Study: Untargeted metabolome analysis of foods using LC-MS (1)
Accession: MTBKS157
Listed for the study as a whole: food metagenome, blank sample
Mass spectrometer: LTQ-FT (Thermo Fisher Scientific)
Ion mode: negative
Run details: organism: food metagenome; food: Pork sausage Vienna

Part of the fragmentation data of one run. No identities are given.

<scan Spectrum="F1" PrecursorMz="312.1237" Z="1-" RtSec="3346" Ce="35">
<mz>134.9864 136.0403 136.9805 176.9850 177.9910 178.9908 179.9829 271.1476 298.1577 299.0779</mz>
<intensity>52 38 12 22 91 77 23 14 100 46</intensity>
</scan>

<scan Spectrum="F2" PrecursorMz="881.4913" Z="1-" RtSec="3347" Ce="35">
<mz>463.1740 553.0090 597.1578 749.5206 806.0580 813.3768 837.9570 845.2114 857.6443 863.1948</mz>
<intensity>13 52 17 21 53 27 65 23 43 100</intensity>
</scan>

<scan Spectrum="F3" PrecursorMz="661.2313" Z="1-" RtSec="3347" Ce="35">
<mz>307.1482 331.1871 347.0626 356.2555 617.6422 619.1343 623.5187 625.0770 642.8903 651.5680</mz>
<intensity>20 36 36 19 33 24 28 47 100 24</intensity>
</scan>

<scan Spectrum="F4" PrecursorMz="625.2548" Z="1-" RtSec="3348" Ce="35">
<mz>276.0780 312.2334 471.3253 489.3842 529.2200 537.3280 564.5037 581.3611 597.4221 608.1265</mz>
<intensity>6 100 8 9 11 11 14 9 6 8</intensity>
</scan>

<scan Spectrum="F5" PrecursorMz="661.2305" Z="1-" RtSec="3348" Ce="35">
<mz>414.4333 471.5427 524.1049 542.9127 592.8731 611.9059 614.8240 625.2989 629.2819 643.2354</mz>
<intensity>41 56 100 38 48 82 74 94 90 45</intensity>
</scan>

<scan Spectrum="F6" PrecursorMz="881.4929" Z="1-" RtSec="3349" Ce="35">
<mz>483.2589 657.5059 729.5338 757.3165 807.1263 821.8970 829.5134 837.3973 839.6111 863.0132</mz>
<intensity>62 100 70 84 72 44 54 70 92 83</intensity>
</scan>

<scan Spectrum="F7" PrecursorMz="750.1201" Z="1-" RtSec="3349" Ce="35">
<mz>387.1573 402.0648 403.1981 404.1556 438.1642 439.0851 440.1599</mz>
<intensity>6 33 9 31 8 39 100</intensity>
</scan>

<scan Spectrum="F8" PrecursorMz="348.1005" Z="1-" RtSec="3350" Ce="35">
<mz>270.8905 272.0575 298.9756 303.0669 305.1315 311.0637 311.8751 313.2154 313.9405 331.3143</mz>
<intensity>4 6 6 8 9 7 6 100 28 17</intensity>
</scan>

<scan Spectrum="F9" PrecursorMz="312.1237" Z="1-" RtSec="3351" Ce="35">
<mz>135.0404 148.0035 148.9596 176.0040 177.0265 178.0084 191.0299 253.1371 270.1401 297.1258</mz>
<intensity>48 11 5 14 12 100 4 4 10 90</intensity>
</scan>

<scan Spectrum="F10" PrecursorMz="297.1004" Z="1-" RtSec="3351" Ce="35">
<mz>147.8713 176.0381 177.0028 177.9942 179.0081 190.0244 191.0470 253.0774 254.1284</mz>
<intensity>5 17 26 100 39 9 5 21 19</intensity>
</scan>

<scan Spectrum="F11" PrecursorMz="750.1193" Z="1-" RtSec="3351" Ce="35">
<mz>387.2385 402.1247 404.1139 438.0555 439.0486 440.0523</mz>
<intensity>7 29 37 9 30 100</intensity>
</scan>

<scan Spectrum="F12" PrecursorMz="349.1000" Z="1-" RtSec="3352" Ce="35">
<mz>269.2901 297.0115 299.2936 302.9783 305.1071 310.9489 313.1917 313.9060 331.1772</mz>
<intensity>9 5 6 15 7 7 100 22 15</intensity>
</scan>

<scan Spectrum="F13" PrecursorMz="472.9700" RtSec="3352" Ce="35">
<mz>411.1402 415.3506 426.1923 427.1474 429.2025 434.1303 436.2188 437.1630 455.0947 458.1049</mz>
<intensity>30 12 100 65 35 13 58 53 65 16</intensity>
</scan>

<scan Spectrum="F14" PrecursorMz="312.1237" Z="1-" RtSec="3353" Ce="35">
<mz>135.0348 148.0450 176.0682 177.0695 178.0124 253.1072 270.1092 297.1445</mz>
<intensity>46 9 14 12 90 5 17 100</intensity>
</scan>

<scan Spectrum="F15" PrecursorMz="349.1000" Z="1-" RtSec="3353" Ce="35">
<mz>290.9342 303.1631 305.2401 311.0154 313.1846 314.0988 331.0829 334.0574</mz>
<intensity>6 6 7 6 100 22 12 4</intensity>
</scan>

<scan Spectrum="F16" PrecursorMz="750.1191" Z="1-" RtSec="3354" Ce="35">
<mz>388.9839 402.0844 403.1966 404.2280 438.0256 439.1778 440.1458 663.3369 707.2773</mz>
<intensity>4 51 11 39 14 22 100 4 4</intensity>
</scan>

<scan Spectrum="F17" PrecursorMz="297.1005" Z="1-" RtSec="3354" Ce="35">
<mz>148.0090 176.1100 177.0051 178.0006 179.0575 189.9869 253.0802 254.0614</mz>
<intensity>5 18 27 100 30 5 17 18</intensity>
</scan>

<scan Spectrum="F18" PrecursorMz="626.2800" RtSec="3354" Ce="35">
<mz>399.3936 417.4049 471.3482 489.2658 537.3735 564.3612 565.4039 580.1766 582.3694 608.2720</mz>
<intensity>22 18 82 84 18 79 14 13 67 100</intensity>
</scan>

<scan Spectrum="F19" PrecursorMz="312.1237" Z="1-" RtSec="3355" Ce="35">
<mz>134.9738 147.9475 175.8989 177.0346 178.0475 191.0628 253.1291 270.1602 297.0862 298.1547</mz>
<intensity>44 11 14 12 96 5 7 13 100 4</intensity>
</scan>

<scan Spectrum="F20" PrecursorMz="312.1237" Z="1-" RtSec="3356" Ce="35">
<mz>135.0665 136.0604 148.0097 176.0179 177.1854 178.0185 178.9895 270.2185 297.1038 298.2426</mz>
<intensity>51 8 10 14 22 100 15 12 83 33</intensity>
</scan>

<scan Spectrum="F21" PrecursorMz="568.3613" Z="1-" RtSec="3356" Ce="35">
<mz>508.4191</mz>
<intensity>100</intensity>
</scan>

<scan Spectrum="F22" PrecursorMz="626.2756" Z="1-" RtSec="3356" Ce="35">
<mz>399.2179 417.2775 471.3465 489.2942 537.4081 564.3027 565.4879 582.4019 583.3274 608.2402</mz>
<intensity>28 18 97 87 14 95 15 99 8 100</intensity>
</scan>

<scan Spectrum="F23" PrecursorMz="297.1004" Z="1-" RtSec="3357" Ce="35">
<mz>133.0011 135.0096 176.0712 177.0800 178.0897 179.0145 190.0090 253.0314 254.1608</mz>
<intensity>8 5 16 32 100 45 6 17 20</intensity>
</scan>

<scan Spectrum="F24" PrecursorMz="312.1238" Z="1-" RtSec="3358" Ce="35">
<mz>135.0256 136.0290 148.0105 176.0186 177.0251 178.0237 179.0707 270.0951 297.1366 298.1523</mz>
<intensity>49 6 10 14 14 100 12 12 81 26</intensity>
</scan>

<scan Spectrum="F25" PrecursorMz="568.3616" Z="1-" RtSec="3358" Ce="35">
<mz>508.4211</mz>
<intensity>100</intensity>
</scan>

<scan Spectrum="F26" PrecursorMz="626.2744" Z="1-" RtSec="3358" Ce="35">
<mz>399.3085 417.3772 471.2576 489.2421 537.2385 564.3719 565.4100 582.3483 608.3372 609.3619</mz>
<intensity>15 12 73 67 14 100 10 80 71 9</intensity>
</scan>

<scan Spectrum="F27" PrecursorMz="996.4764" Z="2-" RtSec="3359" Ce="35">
<mz>854.4434 856.9261 859.3729 865.9865 905.5072 914.5001 915.1699 978.6035</mz>
<intensity>10 5 10 17 47 100 11 13</intensity>
</scan>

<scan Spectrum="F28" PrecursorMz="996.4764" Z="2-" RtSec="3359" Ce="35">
<mz>854.4160 856.9498 857.5645 865.9542 905.7030 914.4768 915.0874 973.0297 978.3230 979.0217</mz>
<intensity>13 13 22 11 89 100 80 27 14 12</intensity>
</scan>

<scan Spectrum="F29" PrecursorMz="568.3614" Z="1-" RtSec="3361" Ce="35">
<mz>508.3969</mz>
<intensity>100</intensity>
</scan>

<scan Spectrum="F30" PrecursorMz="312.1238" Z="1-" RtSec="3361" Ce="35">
<mz>134.9360 135.9919 147.9441 176.0339 177.0769 178.0233 179.1060 270.0935 297.1514 298.2272</mz>
<intensity>51 6 12 12 14 100 14 12 79 25</intensity>
</scan>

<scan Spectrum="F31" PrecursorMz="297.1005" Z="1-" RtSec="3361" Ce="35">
<mz>133.0051 148.0023 176.0162 177.0487 178.0936 190.0370 191.0510 253.0938 254.1957 279.2178</mz>
<intensity>6 9 22 28 100 4 9 21 4 8</intensity>
</scan>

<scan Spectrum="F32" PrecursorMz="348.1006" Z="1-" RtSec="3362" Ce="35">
<mz>312.2433 329.2239 330.1771 333.1427</mz>
<intensity>100 37 11 4</intensity>
</scan>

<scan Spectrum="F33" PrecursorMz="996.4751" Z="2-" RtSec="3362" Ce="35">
<mz>841.9893 857.2874 865.9146 866.5917 890.7513 905.7329 914.4966 915.1014 972.4500 978.8030</mz>
<intensity>7 17 20 10 7 77 100 89 15 30</intensity>
</scan>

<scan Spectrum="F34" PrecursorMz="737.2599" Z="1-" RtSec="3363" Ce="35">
<mz>481.2510 485.3326 487.2453 565.0051 572.3061 591.1110 693.1297 701.1804 718.6875 719.4637</mz>
<intensity>53 98 100 81 52 52 71 54 69 100</intensity>
</scan>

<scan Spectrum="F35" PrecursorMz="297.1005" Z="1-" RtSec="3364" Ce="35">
<mz>134.9439 176.0693 177.0482 178.0168 190.0896 191.0750 253.0825</mz>
<intensity>5 13 24 100 4 6 25</intensity>
</scan>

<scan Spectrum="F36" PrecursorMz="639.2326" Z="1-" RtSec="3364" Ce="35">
<mz>282.0259 283.2239 460.2219 476.1892 489.3439 503.2254</mz>
<intensity>4 4 13 15 29 100</intensity>
</scan>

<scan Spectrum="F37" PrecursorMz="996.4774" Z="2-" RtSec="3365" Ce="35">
<mz>854.3622 857.0953 859.4392 865.9672 866.6783 905.4674 914.5674 978.2594 1934.1848</mz>
<intensity>9 15 7 10 5 22 100 9 8</intensity>
</scan>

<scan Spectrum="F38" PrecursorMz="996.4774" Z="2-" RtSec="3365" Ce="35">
<mz>857.0504 866.1356 900.1740 905.4346 906.0742 914.7797 972.4393 973.0432 978.3970 1944.4154</mz>
<intensity>8 5 6 27 22 100 13 10 9 4</intensity>
</scan>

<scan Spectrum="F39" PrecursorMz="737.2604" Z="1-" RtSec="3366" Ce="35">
<mz>285.0871 306.1906 464.5437 505.5208 623.3221 693.1972 698.8796 705.5174 719.2912 720.7127</mz>
<intensity>18 100 28 24 20 22 18 23 33 20</intensity>
</scan>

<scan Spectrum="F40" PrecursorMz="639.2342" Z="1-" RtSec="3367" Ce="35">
<mz>476.3963 489.2568 503.2545</mz>
<intensity>17 24 100</intensity>
</scan>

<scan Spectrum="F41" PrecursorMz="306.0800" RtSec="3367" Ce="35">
<mz>128.0522 142.9835 160.0137 177.0445 179.1300 210.1396 254.1488 272.2031 287.2405 288.1021</mz>
<intensity>12 13 14 5 10 10 82 100 28 82</intensity>
</scan>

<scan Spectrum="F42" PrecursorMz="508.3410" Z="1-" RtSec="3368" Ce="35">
<mz>283.3411 464.3894 471.9294</mz>
<intensity>100 9 4</intensity>
</scan>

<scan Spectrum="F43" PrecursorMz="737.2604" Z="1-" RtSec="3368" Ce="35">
<mz>561.3401 606.0895 648.3497 670.0442 680.3508 687.4127 692.0724 706.4323 719.6152 722.8911</mz>
<intensity>67 52 54 51 56 65 69 59 79 100</intensity>
</scan>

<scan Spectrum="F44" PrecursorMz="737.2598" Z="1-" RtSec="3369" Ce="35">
<mz>306.1461 389.2031 608.2454 633.4413 636.4077 672.3261 705.4368 709.8313 718.5176 719.6111</mz>
<intensity>100 53 38 43 25 28 58 47 77 45</intensity>
</scan>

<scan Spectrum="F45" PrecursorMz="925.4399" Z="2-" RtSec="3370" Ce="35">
<mz>786.1356 795.1077 834.5716 843.7001 901.6561 907.4662 908.0981</mz>
<intensity>24 17 25 100 7 8 6</intensity>
</scan>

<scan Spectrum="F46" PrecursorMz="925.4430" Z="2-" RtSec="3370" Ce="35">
<mz>771.1015 785.9171 794.9634 795.5837 834.5790 843.4404 844.0956 852.5995 901.3570 907.5345</mz>
<intensity>7 34 17 6 32 100 16 7 12 19</intensity>
</scan>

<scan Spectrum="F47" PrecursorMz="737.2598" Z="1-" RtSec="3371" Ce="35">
<mz>306.0126 469.8050 559.3302 561.9882 641.1386 694.5938 701.4958 719.9901 721.2973 723.3028</mz>
<intensity>100 12 11 8 24 20 10 23 16 15</intensity>
</scan>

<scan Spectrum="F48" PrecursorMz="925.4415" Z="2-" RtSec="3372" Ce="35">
<mz>786.1423 795.1864 834.4109 835.0851 843.6915 901.6984 907.6274</mz>
<intensity>27 19 15 11 100 6 14</intensity>
</scan>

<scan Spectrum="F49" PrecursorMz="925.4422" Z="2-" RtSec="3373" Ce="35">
<mz>786.0464 795.0573 834.4063 843.4868 901.4090 907.3309</mz>
<intensity>25 20 27 100 6 9</intensity>
</scan>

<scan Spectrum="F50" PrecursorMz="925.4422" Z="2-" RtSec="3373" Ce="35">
<mz>786.6913 795.3527 835.0711 843.9786 844.5864 902.1135 907.8159</mz>
<intensity>22 16 28 100 18 8 8</intensity>
</scan>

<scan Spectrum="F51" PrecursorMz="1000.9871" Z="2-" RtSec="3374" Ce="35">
<mz>420.2386 766.5533 767.2559 977.2583 978.1460 982.9532 983.5710 986.3755 1533.6000 1534.6827</mz>
<intensity>13 38 13 100 24 33 35 56 29 22</intensity>
</scan>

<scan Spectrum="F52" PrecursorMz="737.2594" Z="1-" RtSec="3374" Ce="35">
<mz>306.1278 447.6967 606.9997 627.5630 668.8253 670.9501 674.1124 692.4069 706.2820 720.6115</mz>
<intensity>27 65 20 35 29 43 38 100 18 55</intensity>
</scan>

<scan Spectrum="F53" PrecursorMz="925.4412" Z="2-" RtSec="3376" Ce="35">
<mz>712.4118 786.1628 795.1415 834.6107 843.6783 901.4399 902.1041 907.5648</mz>
<intensity>5 27 18 27 100 7 5 17</intensity>
</scan>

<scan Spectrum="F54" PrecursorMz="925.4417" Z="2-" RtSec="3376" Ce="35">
<mz>712.4324 771.0213 785.9181 794.9337 834.4730 843.3597 844.0792 859.4527 901.4792 907.3878</mz>
<intensity>6 5 26 24 27 100 15 4 13 17</intensity>
</scan>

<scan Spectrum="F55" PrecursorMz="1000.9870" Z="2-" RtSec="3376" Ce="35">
<mz>390.1628 420.2684 766.4598 845.6071 977.1362 982.8680 983.5527 986.2616 1533.6326 1534.8595</mz>
<intensity>12 15 30 12 100 21 35 48 41 19</intensity>
</scan>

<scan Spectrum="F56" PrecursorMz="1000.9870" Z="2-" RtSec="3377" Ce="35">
<mz>420.2225 766.4319 974.5438 977.2402 978.0662 983.2234 986.2263 1533.6951 1534.6342 1535.6140</mz>
<intensity>11 18 11 100 12 53 45 25 29 13</intensity>
</scan>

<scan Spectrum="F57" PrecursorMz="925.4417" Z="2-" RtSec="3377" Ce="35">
<mz>786.5429 794.7549 795.5321 834.8666 835.5291 844.0735 902.0420 907.8771</mz>
<intensity>22 4 20 18 9 100 12 18</intensity>
</scan>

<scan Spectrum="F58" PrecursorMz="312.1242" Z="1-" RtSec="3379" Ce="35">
<mz>135.0483 148.1053 175.9791 177.1513 178.0218 270.1628 293.2518 294.1452 295.1399 297.1804</mz>
<intensity>62 15 15 12 68 15 9 6 7 100</intensity>
</scan>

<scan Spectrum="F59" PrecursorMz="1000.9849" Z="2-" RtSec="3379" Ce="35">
<mz>719.2872 766.4487 976.9486 977.7512 982.9714 983.5737 986.2271 1533.6705 1534.8213 1535.7181</mz>
<intensity>12 32 89 100 58 37 59 60 21 13</intensity>
</scan>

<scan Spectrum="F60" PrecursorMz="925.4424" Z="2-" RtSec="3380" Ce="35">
<mz>771.6369 786.5410 795.3710 796.0076 834.8635 835.5913 844.1005 901.8037 907.9429</mz>
<intensity>4 20 11 8 16 7 100 10 11</intensity>
</scan>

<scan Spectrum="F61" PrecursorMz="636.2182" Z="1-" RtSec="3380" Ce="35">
<mz>474.2490 530.0770 574.2399 590.0843 618.1002</mz>
<intensity>5 7 100 4 18</intensity>
</scan>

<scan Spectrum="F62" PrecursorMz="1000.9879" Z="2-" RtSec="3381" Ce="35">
<mz>719.4851 766.5576 775.5473 845.5195 976.8202 977.4871 983.1680 986.2100 1124.2373 1533.6947</mz>
<intensity>24 24 18 20 76 87 100 39 30 70</intensity>
</scan>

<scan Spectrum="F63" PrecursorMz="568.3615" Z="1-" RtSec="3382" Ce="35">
<mz>508.3864</mz>
<intensity>100</intensity>
</scan>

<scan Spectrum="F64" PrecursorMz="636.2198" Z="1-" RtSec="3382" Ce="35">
<mz>285.2724 462.2931 474.1806 518.1602 574.2618 600.1956 618.0425</mz>
<intensity>4 5 9 7 100 6 23</intensity>
</scan>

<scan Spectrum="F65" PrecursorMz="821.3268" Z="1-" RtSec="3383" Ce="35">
<mz>595.1211 777.3115 803.3769</mz>
<intensity>4 100 4</intensity>
</scan>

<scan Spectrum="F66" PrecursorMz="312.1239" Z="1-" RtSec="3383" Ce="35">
<mz>134.9202 147.9779 176.0053 177.0710 178.1002 253.0952 270.1635 293.2573 294.1159 297.2038</mz>
<intensity>46 16 25 13 82 11 16 8 20 100</intensity>
</scan>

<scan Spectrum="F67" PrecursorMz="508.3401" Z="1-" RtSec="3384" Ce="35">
<mz>224.0858 249.1389 281.3323 311.3252 419.9080 450.4467 464.2782 470.1632 472.1892 494.5878</mz>
<intensity>44 15 64 31 27 13 100 15 75 51</intensity>
</scan>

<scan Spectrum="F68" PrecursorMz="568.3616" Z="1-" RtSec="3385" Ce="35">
<mz>508.3891</mz>
<intensity>100</intensity>
</scan>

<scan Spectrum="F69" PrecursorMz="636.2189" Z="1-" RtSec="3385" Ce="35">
<mz>474.1384 530.2015 574.2781 617.6998 618.3448</mz>
<intensity>8 4 100 8 17</intensity>
</scan>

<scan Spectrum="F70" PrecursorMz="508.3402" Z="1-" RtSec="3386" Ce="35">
<mz>283.3185 464.2354</mz>
<intensity>100 7</intensity>
</scan>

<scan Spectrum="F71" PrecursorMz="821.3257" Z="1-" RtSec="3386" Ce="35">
<mz>537.2595 581.2136 770.9030 777.5009</mz>
<intensity>5 9 4 100</intensity>
</scan>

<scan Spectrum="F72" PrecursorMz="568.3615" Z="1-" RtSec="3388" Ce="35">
<mz>508.3815</mz>
<intensity>100</intensity>
</scan>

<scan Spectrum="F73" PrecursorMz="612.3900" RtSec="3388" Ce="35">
<mz>508.3748 552.3207 594.1408</mz>
<intensity>100 7 7</intensity>
</scan>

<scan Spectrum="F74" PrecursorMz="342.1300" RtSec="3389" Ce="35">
<mz>135.0006 148.9610 176.0973 176.9767 177.9830 324.2328 326.2361 327.1459 328.1196</mz>
<intensity>6 4 5 6 15 7 5 100 8</intensity>
</scan>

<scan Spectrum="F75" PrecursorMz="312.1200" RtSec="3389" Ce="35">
<mz>135.0625 148.0181 176.1640 177.1124 178.0900 191.9735 239.1820 253.2513 293.3021 297.1685</mz>
<intensity>36 17 9 8 85 6 9 7 26 100</intensity>
</scan>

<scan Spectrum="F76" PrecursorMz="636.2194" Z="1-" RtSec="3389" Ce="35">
<mz>461.4609 462.8988 521.0773 537.6050 574.5594 575.2663 578.5583 590.8066 601.1594 619.1896</mz>
<intensity>13 15 9 10 24 100 11 15 21 44</intensity>
</scan>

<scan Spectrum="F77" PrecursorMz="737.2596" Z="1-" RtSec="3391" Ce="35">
<mz>306.2865 476.4237 579.5510 608.3158 638.2975 640.6584 641.6533 693.1895 700.5385 706.7794</mz>
<intensity>100 32 34 29 24 30 33 76 34 24</intensity>
</scan>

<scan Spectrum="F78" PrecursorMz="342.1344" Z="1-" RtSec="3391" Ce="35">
<mz>135.0066 178.0728 192.1167 326.2980 327.1598</mz>
<intensity>4 16 6 7 100</intensity>
</scan>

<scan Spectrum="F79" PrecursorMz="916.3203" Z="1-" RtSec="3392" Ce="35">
<mz>567.1653 574.4390 665.0698 720.4241 793.1107 849.4369 870.0430 872.5645 880.6397 898.5695</mz>
<intensity>23 26 77 21 40 85 100 26 78 27</intensity>
</scan>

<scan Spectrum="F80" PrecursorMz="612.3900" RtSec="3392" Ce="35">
<mz>508.4593 524.2077 565.9161 568.2723 576.1005 594.8240</mz>
<intensity>100 4 10 7 9 19</intensity>
</scan>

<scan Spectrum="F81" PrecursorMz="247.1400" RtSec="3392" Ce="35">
<mz>229.1718</mz>
<intensity>100</intensity>
</scan>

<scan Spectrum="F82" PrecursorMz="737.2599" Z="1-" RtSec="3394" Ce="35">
<mz>306.3629 395.1106 654.5971 677.1397 690.4372 691.0841 701.3790 705.2884 719.4520 723.2051</mz>
<intensity>25 31 27 32 100 23 59 26 51 33</intensity>
</scan>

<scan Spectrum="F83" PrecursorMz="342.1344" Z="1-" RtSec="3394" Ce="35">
<mz>149.0236 177.1503 177.9636 192.0535 326.2371 327.1775 328.2285</mz>
<intensity>5 6 17 6 5 100 4</intensity>
</scan>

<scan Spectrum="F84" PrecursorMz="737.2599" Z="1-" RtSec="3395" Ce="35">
<mz>306.1356 416.1028 435.1144 509.2053 646.4468 650.5597 679.2271 701.6730 702.4354 719.6202</mz>
<intensity>59 50 35 43 100 33 39 29 47 26</intensity>
</scan>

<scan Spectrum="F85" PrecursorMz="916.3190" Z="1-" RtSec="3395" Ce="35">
<mz>305.8450 477.1893 567.6213 800.0213 850.3976 857.1528 861.8533 872.4489 890.8404 894.5916</mz>
<intensity>40 90 84 29 62 41 32 100 73 91</intensity>
</scan>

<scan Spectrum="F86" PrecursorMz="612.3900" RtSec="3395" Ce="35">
<mz>508.3919 558.0745 568.0432 576.1414 594.1526</mz>
<intensity>100 4 6 8 5</intensity>
</scan>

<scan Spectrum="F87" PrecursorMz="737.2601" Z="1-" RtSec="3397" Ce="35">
<mz>306.2102 540.2855 616.4744 638.9926 647.8820 669.1103 673.4008 679.1057 705.4020 718.8731</mz>
<intensity>90 72 35 39 43 47 56 40 49 100</intensity>
</scan>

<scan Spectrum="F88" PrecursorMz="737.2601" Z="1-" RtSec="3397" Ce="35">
<mz>240.2574 306.2780 329.3192 482.0512 631.1918 648.3808 692.9807 694.4288 706.2216 719.5864</mz>
<intensity>22 49 41 30 48 22 40 26 45 100</intensity>
</scan>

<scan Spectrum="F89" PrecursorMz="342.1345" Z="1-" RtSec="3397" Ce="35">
<mz>135.0483 149.0240 176.9597 178.0946 179.0989 192.0723 284.1000 325.1745 327.1645 328.1185</mz>
<intensity>4 8 6 19 7 6 5 14 68 100</intensity>
</scan>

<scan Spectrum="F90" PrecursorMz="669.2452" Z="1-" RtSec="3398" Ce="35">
<mz>313.1208 473.3691 490.3062 493.5822 506.1995 519.2297 533.2492 637.2769 651.1301 654.2830</mz>
<intensity>8 4 29 9 14 33 100 10 7 5</intensity>
</scan>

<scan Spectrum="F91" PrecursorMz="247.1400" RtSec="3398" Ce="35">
<mz>229.1130</mz>
<intensity>100</intensity>
</scan>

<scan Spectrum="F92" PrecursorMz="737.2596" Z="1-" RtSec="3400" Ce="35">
<mz>306.2331 434.4646 602.0701 643.5949 645.9821 648.1960 692.3727 702.0189 702.9323 714.8295</mz>
<intensity>64 35 33 35 44 43 48 51 30 100</intensity>
</scan>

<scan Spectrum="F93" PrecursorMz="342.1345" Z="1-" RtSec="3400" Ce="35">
<mz>175.9831 177.0505 178.0532 179.0630 192.1049 284.1989 325.2879 326.2164 327.1460 328.1573</mz>
<intensity>6 8 23 6 7 5 11 7 100 72</intensity>
</scan>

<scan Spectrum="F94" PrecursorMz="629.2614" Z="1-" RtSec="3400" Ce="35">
<mz>479.5356 509.3347 541.3653 553.3997 567.1683 585.2701 597.2828 611.4164</mz>
<intensity>4 26 18 14 11 100 10 5</intensity>
</scan>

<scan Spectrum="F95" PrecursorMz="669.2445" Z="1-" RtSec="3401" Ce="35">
<mz>475.3033 476.3950 490.4420 506.3975 519.2982 531.2188 533.2611 584.1484 637.4732 654.2556</mz>
<intensity>8 8 14 14 38 6 100 6 8 6</intensity>
</scan>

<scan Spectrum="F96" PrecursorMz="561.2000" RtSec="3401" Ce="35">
<mz>304.2097 415.7986 431.2914 468.9756 502.4851 508.4515 509.5168 510.7316 514.9114 543.0623</mz>
<intensity>5 8 6 4 4 100 30 11 6 19</intensity>
</scan>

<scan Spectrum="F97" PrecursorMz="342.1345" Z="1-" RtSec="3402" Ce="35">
<mz>135.0617 148.8286 178.0668 179.0657 192.1335 283.2678 284.1035 325.2389 327.1407 328.2246</mz>
<intensity>9 11 25 10 10 6 7 8 100 82</intensity>
</scan>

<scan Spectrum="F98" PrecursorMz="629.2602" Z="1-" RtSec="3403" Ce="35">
<mz>479.2403 509.4411 523.3219 541.4093 553.4016 567.1922 585.3928 597.2178 611.0925</mz>
<intensity>6 20 4 14 15 7 100 7 9</intensity>
</scan>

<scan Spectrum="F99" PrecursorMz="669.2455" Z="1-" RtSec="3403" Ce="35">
<mz>476.3926 490.3107 506.4213 519.1710 533.2809 623.3779 631.0055 637.2344 651.9259 654.1581</mz>
<intensity>5 17 23 44 100 6 5 6 5 7</intensity>
</scan>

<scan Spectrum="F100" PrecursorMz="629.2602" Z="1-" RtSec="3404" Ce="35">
<mz>509.4130 510.3566 541.2875 542.3162 553.2166 554.3502 567.1600 585.2421 586.4593 612.4052</mz>
<intensity>19 17 16 12 26 16 12 100 58 8</intensity>
</scan>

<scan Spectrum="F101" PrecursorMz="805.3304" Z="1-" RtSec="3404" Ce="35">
<mz>463.2789 611.2725 761.3372 787.0426</mz>
<intensity>7 12 100 4</intensity>
</scan>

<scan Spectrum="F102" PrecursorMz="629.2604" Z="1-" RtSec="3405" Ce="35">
<mz>509.4119 523.3070 541.3956 553.3267 567.2823 585.3432 597.2466 611.2430</mz>
<intensity>21 7 18 11 7 100 6 5</intensity>
</scan>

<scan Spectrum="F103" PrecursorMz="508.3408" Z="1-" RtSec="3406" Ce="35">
<mz>283.3355 472.3295</mz>
<intensity>100 4</intensity>
</scan>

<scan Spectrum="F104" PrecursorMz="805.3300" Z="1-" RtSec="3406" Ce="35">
<mz>611.2946 620.5034 758.7879 760.9072 761.5074</mz>
<intensity>9 4 6 7 100</intensity>
</scan>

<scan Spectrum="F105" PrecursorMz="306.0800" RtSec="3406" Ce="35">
<mz>127.9693 160.0860 176.8984 213.1197 227.1034 254.0434 260.9358 272.2072 287.2224 288.1723</mz>
<intensity>9 5 9 4 5 95 4 100 69 69</intensity>
</scan>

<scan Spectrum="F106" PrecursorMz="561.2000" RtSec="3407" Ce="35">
<mz>508.3992 509.5703 510.5104 514.9754 525.1271 526.3026</mz>
<intensity>100 26 9 6 8 4</intensity>
</scan>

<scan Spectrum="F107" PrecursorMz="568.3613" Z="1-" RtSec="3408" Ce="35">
<mz>508.3824</mz>
<intensity>100</intensity>
</scan>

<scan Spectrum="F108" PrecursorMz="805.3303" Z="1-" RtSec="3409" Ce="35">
<mz>611.2980 761.2897</mz>
<intensity>11 100</intensity>
</scan>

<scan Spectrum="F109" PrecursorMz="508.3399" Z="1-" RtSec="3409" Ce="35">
<mz>242.2972 281.2609 309.1544 418.6869 420.3356 432.0597 464.3878 472.2323 490.0731 490.9611</mz>
<intensity>42 81 16 27 15 19 74 100 50 41</intensity>
</scan>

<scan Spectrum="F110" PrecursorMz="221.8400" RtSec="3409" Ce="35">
<mz>111.0945 159.0844 163.0207 177.1054 177.9826 179.9286 182.9753 204.9905 205.9578 206.9815</mz>
<intensity>54 28 45 54 100 52 30 42 37 46</intensity>
</scan>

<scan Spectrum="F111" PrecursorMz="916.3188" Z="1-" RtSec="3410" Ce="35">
<mz>457.5246 578.4999 609.3856 622.6419 662.3868 849.8015 871.8357 887.5641 897.6007 898.7236</mz>
<intensity>23 25 23 49 33 26 43 47 100 34</intensity>
</scan>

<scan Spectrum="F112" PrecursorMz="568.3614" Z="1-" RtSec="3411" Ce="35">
<mz>508.3689</mz>
<intensity>100</intensity>
</scan>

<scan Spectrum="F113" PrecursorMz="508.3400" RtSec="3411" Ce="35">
<mz>283.2891</mz>
<intensity>100</intensity>
</scan>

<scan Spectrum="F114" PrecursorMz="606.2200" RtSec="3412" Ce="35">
<mz>300.2368 498.5102 559.4135 561.9143 570.2361 583.5521 587.4424 588.1948</mz>
<intensity>100 4 8 15 7 5 8 6</intensity>
</scan>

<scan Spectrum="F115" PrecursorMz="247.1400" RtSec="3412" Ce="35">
<mz>229.0896</mz>
<intensity>100</intensity>
</scan>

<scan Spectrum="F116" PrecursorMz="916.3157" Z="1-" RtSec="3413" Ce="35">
<mz>560.2313 697.3883 743.1785 773.1586 848.6906 866.6123 871.9924 881.2922 889.7440 899.3992</mz>
<intensity>45 100 70 23 24 50 20 33 21 32</intensity>
</scan>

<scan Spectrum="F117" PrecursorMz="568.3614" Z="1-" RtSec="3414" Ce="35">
<mz>508.3848</mz>
<intensity>100</intensity>
</scan>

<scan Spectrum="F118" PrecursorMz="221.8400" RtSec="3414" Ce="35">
<mz>140.1140 177.1888 183.7904 203.1379 203.8928 204.9958 206.2510 206.9412</mz>
<intensity>6 11 6 11 100 8 6 7</intensity>
</scan>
